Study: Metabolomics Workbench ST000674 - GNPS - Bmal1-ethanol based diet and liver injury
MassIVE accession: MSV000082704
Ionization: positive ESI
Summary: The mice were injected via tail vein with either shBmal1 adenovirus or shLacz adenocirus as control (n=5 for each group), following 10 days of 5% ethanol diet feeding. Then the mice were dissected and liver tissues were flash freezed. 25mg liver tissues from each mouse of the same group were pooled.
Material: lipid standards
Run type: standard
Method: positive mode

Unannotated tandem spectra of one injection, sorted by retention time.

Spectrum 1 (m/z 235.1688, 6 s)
strong (>30%): 235.1684
medium (5-30%): 217.0790 179.1075 98.9812 57.0771
weak (<5%): 218.1116 157.0126

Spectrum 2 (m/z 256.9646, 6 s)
strong (>30%): 256.9659 198.9516 98.9780
medium (5-30%): 173.1294 154.9313
weak (<5%): 54.9921

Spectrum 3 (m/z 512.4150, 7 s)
strong (>30%): 512.4202 327.2055
medium (5-30%): 495.3806 239.1467 177.1102 133.0850 89.0628

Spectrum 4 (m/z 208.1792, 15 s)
strong (>30%): 166.1342 149.0594 124.0888 107.0578
medium (5-30%): 190.1199 173.0769 162.0935 121.0602 106.9670 97.0657 79.0573 77.0433
weak (<5%): 115.0787 113.9504 105.0709 57.0403

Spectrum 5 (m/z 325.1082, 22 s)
strong (>30%): 307.1035 243.0196 208.1698 161.0196
medium (5-30%): 308.2669 280.1029 267.0636 265.1417 265.1193 264.9918 264.9739 243.1068 243.0579 223.1051 209.0174 203.0819 180.1719 104.9899 89.1157
weak (<5%): 226.1863 223.0746 203.0889

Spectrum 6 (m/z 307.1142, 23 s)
strong (>30%): 307.1153
medium (5-30%): 269.0045 247.0038 225.1091 225.0528 164.9177
weak (<5%): 247.1387 247.1024 247.0866 247.0484 246.9682 225.1633 225.1463 225.0140 187.0269 186.9974 180.9778 104.9901 88.9765

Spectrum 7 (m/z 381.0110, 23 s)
strong (>30%): 299.0091 135.0027
medium (5-30%): 302.9528 262.9903 217.1122 217.0860 217.0104 216.9989 164.9189 104.9934
weak (<5%): 321.1658 320.9369

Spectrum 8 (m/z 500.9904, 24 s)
strong (>30%): 418.9880 268.9979 254.9836 186.9944
medium (5-30%): 441.1121 433.0235 351.0104 337.0319 336.9875 172.9817 104.9941
weak (<5%): 433.0021 336.9135 90.9760

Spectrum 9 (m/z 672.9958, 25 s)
strong (>30%): 672.9921 508.9905 344.9850 262.9818
medium (5-30%): 612.9962 590.9895 426.9843
weak (<5%): 594.8837 508.9012 269.0029

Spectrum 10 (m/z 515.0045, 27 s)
strong (>30%): 409.1666
medium (5-30%): 452.8568 408.9437

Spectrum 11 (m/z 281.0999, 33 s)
strong (>30%): 221.0484 161.0367 159.0332 119.0540 98.9775
medium (5-30%): 281.0998 263.1609 176.9787 161.0280 160.9895 158.9900 135.0867 135.0783 100.9826 100.9706 99.9802
weak (<5%): 158.9108 158.9002 107.0852

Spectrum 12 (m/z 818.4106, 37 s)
strong (>30%): 432.2372 415.2123
medium (5-30%): 818.4111 404.2075 387.1810 281.1388 119.0861
weak (<5%): 267.1253 135.0808

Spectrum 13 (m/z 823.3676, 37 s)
strong (>30%): 437.1939
medium (5-30%): 823.3663 409.1624

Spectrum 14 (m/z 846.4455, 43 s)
strong (>30%): 846.4430 432.2383 415.2113
medium (5-30%): 281.1394 119.0862
weak (<5%): 135.0819

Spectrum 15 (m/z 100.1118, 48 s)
strong (>30%): 100.1144 83.0880 55.0581
weak (<5%): 59.0722 53.0480 53.0412

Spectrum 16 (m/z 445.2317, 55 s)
strong (>30%): 445.2350
medium (5-30%): 340.8976 280.9531 254.9521 217.9713 59.0630
weak (<5%): 382.9479 362.9792 280.9815 175.9149

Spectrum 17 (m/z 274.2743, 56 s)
strong (>30%): 274.2741 212.2427
medium (5-30%): 257.2064 257.1750 257.1520 257.1374 239.1916 201.0445 179.1048 173.1327 88.1132
weak (<5%): 239.1248 232.1970 229.1722 215.1462 215.1375 215.1110 211.1364 149.1359 133.1048 98.9721 59.0636

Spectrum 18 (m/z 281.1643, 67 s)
strong (>30%): 281.1657 151.0297 150.0252 149.0234
medium (5-30%): 221.0560 177.0717 169.0381 161.0347 160.9949 123.0368 100.9778 100.9691 98.9747 57.0772
weak (<5%): 207.0932 205.0873 160.0320

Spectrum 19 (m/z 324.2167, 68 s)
strong (>30%): 324.2181 279.1582 149.0238
medium (5-30%): 307.2325 289.1670 279.0943 263.9877 205.0874
weak (<5%): 262.9893 261.9980 195.1191 155.0109 121.0270 113.0634 102.1297 87.0415 57.0697

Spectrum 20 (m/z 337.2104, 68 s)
strong (>30%): 337.2085 279.0936 59.0629
medium (5-30%): 216.9495 216.9397 201.0496
weak (<5%): 172.8831

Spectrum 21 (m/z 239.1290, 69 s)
strong (>30%): 197.1000 163.0734 105.0336
medium (5-30%): 180.9783 178.9873 160.9716 128.0337 127.0502 112.9194 98.9751 85.0463 80.9511 77.0412

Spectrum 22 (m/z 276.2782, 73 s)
strong (>30%): 276.2820
medium (5-30%): 258.2745 257.9653 234.1898 216.0344 173.9928 158.0138 155.9790 154.9820 98.9767
weak (<5%): 259.1927 259.1250 216.0551 155.9913 129.0523 123.0775 121.1102 114.9669 111.0417 101.0571 88.1133 70.0690

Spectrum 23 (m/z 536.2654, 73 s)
strong (>30%): 519.2367 399.1795
medium (5-30%): 519.1987 281.0426 279.1254 261.1180 133.0580 105.0718
weak (<5%): 147.0672 133.0661 79.0557

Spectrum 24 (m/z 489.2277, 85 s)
strong (>30%): 489.2228
medium (5-30%): 369.1760 368.8452 304.8827 262.8823 105.0696
weak (<5%): 428.9551 100.1097

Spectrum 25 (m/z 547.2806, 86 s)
strong (>30%): 547.2789
medium (5-30%): 530.3802 503.0193 404.2382 59.0638
weak (<5%): 530.2629 512.2349 442.9707 383.1349 209.1146 89.0569

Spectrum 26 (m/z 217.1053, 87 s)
strong (>30%): 217.1044 98.9773
medium (5-30%): 157.0152 133.9770

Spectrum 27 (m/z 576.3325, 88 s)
strong (>30%): 576.3331 88.1126
medium (5-30%): 496.4263
weak (<5%): 463.0007 88.0814

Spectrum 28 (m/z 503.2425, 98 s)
strong (>30%): 503.2455
medium (5-30%): 442.9303 420.9645 263.1207 249.1174 133.0673 119.0882 119.0443 105.0694
weak (<5%): 382.9890 274.8728 184.0678 119.0827

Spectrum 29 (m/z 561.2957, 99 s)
strong (>30%): 561.2945
medium (5-30%): 501.0991 478.0219 423.0884 59.0643
weak (<5%): 501.1319

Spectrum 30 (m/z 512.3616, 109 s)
strong (>30%): 512.3628 184.0733
medium (5-30%): 495.3932 494.3496 327.2018 186.0771 185.0765 133.0869
weak (<5%): 510.7556 494.2907 327.2915 309.1920 283.1761 265.1519 221.1332 177.1137 127.0053 124.9971 89.0618 88.1153 86.0982

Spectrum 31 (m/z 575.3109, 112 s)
strong (>30%): 575.3099
medium (5-30%): 59.0620
weak (<5%): 443.2621

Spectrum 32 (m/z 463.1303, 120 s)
strong (>30%): 355.0684 297.0847 281.0511 223.0622 207.0334
medium (5-30%): 463.1314 430.0949 371.1009 356.8977 266.9939 265.0142 149.0461

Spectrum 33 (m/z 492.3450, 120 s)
strong (>30%): 492.3429 475.2963 363.1741
medium (5-30%): 419.2411 307.1095 251.0499
weak (<5%): 433.2680 419.2159 381.0552 251.0606 163.0140

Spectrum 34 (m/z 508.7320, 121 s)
strong (>30%): 490.3076 297.0733 104.1089 81.0679

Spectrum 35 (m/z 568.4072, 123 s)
strong (>30%): 510.3572
medium (5-30%): 568.4089 492.3468 184.0734
weak (<5%): 104.1075

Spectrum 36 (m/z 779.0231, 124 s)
strong (>30%): 532.3399 516.3658 473.2634
medium (5-30%): 779.0207 533.3682 533.3386 517.3564 474.2710 457.2868 104.1079
weak (<5%): 524.3718 457.3037 327.2941

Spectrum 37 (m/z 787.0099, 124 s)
strong (>30%): 532.3403
medium (5-30%): 787.0170 533.3478 473.2670
weak (<5%): 104.1087

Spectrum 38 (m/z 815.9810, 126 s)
strong (>30%): 532.3391
medium (5-30%): 815.9874 784.5045 533.3398 473.2657
weak (<5%): 104.1084

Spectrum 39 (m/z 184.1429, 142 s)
strong (>30%): 101.1124 84.0827 82.9943
medium (5-30%): 143.1204 143.0554 142.0999 141.9913 124.0251 102.0905 101.0096 100.0508 59.0637
weak (<5%): 83.0079

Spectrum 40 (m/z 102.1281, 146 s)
strong (>30%): 102.1302 60.0481
medium (5-30%): 74.0988 60.0842 58.0685

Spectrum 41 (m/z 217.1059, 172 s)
strong (>30%): 217.1060 157.0174 98.9767
medium (5-30%): 158.0115 155.0722
weak (<5%): 156.9321

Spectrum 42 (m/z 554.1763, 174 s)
strong (>30%): 371.1027 355.0711
medium (5-30%): 554.1781 537.1529 297.0826 281.0522 266.9994 223.0641 207.0327
weak (<5%): 519.1400 445.1222 429.0922 341.0180 73.0493

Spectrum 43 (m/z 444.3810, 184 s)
strong (>30%): 444.3835 399.2510 310.2131
medium (5-30%): 427.3078 427.2538 383.9986 309.2045 199.0678 102.1316 59.0628
weak (<5%): 323.2275 315.1885 315.1722 219.9140 177.1164 132.1408 88.1138

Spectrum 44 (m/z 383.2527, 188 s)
strong (>30%): 383.2540 309.2100
medium (5-30%): 323.2229 322.9942 308.2538 59.0606
weak (<5%): 365.1504 339.0101 325.2773 323.2396 301.0735 256.9615 218.9552 187.1518 158.9940 131.0026 112.9946 107.0840 88.1110 81.0742

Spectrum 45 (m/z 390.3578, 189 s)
strong (>30%): 390.3582
weak (<5%): 373.3356 373.3127 373.2619 373.2387 373.1727 355.3059 355.2905 355.2433 330.2460 312.9286 271.9400 263.2343 239.0710 131.0654 88.1117

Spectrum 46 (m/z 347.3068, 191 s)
strong (>30%): 330.0138 329.2997
medium (5-30%): 330.1812 329.3151 329.2826 255.2678 98.9855 59.0653

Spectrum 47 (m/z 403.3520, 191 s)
strong (>30%): 59.0648
medium (5-30%): 403.3482 195.1043 185.0967 88.1135
weak (<5%): 329.1625 151.1465 123.0445

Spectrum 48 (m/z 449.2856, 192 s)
strong (>30%): 449.2832 389.2655 367.2816
medium (5-30%): 315.2258 104.9951 59.0627
weak (<5%): 431.0103

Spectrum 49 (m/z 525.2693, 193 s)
strong (>30%): 465.2500
medium (5-30%): 525.2712 391.2112 367.2881
weak (<5%): 490.0545 212.9964

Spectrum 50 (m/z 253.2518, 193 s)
strong (>30%): 193.0965 83.0897
medium (5-30%): 67.0618

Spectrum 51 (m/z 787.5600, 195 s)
strong (>30%): 727.5402 443.2593
medium (5-30%): 787.5708 635.4988 367.2853 309.2144

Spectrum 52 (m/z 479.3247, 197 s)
strong (>30%): 479.3237
medium (5-30%): 309.2109 89.1166 88.1127 59.0643
weak (<5%): 443.2650 419.2261 149.0256

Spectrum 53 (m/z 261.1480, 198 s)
strong (>30%): 99.9816 98.9764
medium (5-30%): 226.1766 201.1083 201.0686 201.0293 159.0302 158.9911 143.0534 141.0457 141.0056 140.9644 140.0038
weak (<5%): 243.1398 200.9693 160.0321 142.0322 141.0322 101.0093 99.0050

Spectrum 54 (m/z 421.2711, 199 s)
strong (>30%): 421.2729 256.9993 169.0269
medium (5-30%): 404.1597 338.9644 326.0433 325.0298 314.0076 300.9898 198.9589 113.0002
weak (<5%): 298.0141 262.9786 240.9905 57.0727

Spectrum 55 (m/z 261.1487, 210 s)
strong (>30%): 160.0356 159.0339 140.0000 98.9763
medium (5-30%): 261.1512 244.1289 242.9648 201.0668 201.0572 201.0252 200.0568 160.0029 158.9993 157.0248 143.0221 141.0388 141.0057 140.9920 139.0069 99.9810 96.9583 80.9509

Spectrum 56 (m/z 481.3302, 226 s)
strong (>30%): 481.3279 327.2901
medium (5-30%): 421.2734 257.0018 169.0264 88.1125
weak (<5%): 463.3104 420.9673 413.2707 373.9648 112.9994

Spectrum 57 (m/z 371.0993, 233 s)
strong (>30%): 371.0991 355.0688 267.0017
medium (5-30%): 352.8506 334.8701 326.8704 311.0204 310.9071 310.8835 292.9929 292.8596 281.0507 264.9304 254.1582 250.9735 228.9146 222.9901 206.9772 204.9800 129.0527 73.0456 59.0642

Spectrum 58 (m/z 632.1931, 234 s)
strong (>30%): 632.1883 375.0971 373.0982 359.0670 357.0677
medium (5-30%): 615.1593 597.1545 449.1143 447.1186 433.0858 431.0844 374.1008 372.1069 371.1020 358.0653 356.0748 355.0732 343.0175 283.0474 268.9992 225.0596 223.0644

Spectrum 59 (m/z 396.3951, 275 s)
strong (>30%): 396.3958 59.0638
medium (5-30%): 351.3441 338.3354
weak (<5%): 379.2290 361.2498 361.2261 355.1827 313.1452 118.1245 89.0638 88.1155

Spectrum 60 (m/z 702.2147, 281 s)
strong (>30%): 702.2146 445.1206 429.0896 371.1022 355.0703 341.0189
medium (5-30%): 667.1775 297.0832 281.0517 266.9995 223.0636
weak (<5%): 685.1880 651.1476 519.1416 503.1090 463.1326 315.0943 207.0327 149.0451 147.0655 73.0488

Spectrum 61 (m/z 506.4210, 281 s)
strong (>30%): 506.4238 88.1135
medium (5-30%): 489.3103 471.2335 115.0817
weak (<5%): 489.3298 377.1774 137.0936 116.1458 116.1372 59.0625

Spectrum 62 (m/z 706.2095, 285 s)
strong (>30%): 706.2114
medium (5-30%): 671.1737 449.1186 448.1217 447.1234 433.0883 432.0923 431.0907 375.0999 374.1016 373.1020 372.1033 371.1021 359.0671 358.0687 357.0691 356.0732 355.0728 343.0193 283.0476 225.0576
weak (<5%): 281.0522

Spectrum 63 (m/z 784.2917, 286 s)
strong (>30%): 784.2932 611.0389
medium (5-30%): 749.1198 724.1344 689.0765 677.0626 673.0525 661.0613 599.0438 522.9752 460.9528 135.0628 100.1124
weak (<5%): 677.0878 673.0242 663.1105 522.9593 209.0836 197.0829 184.0729
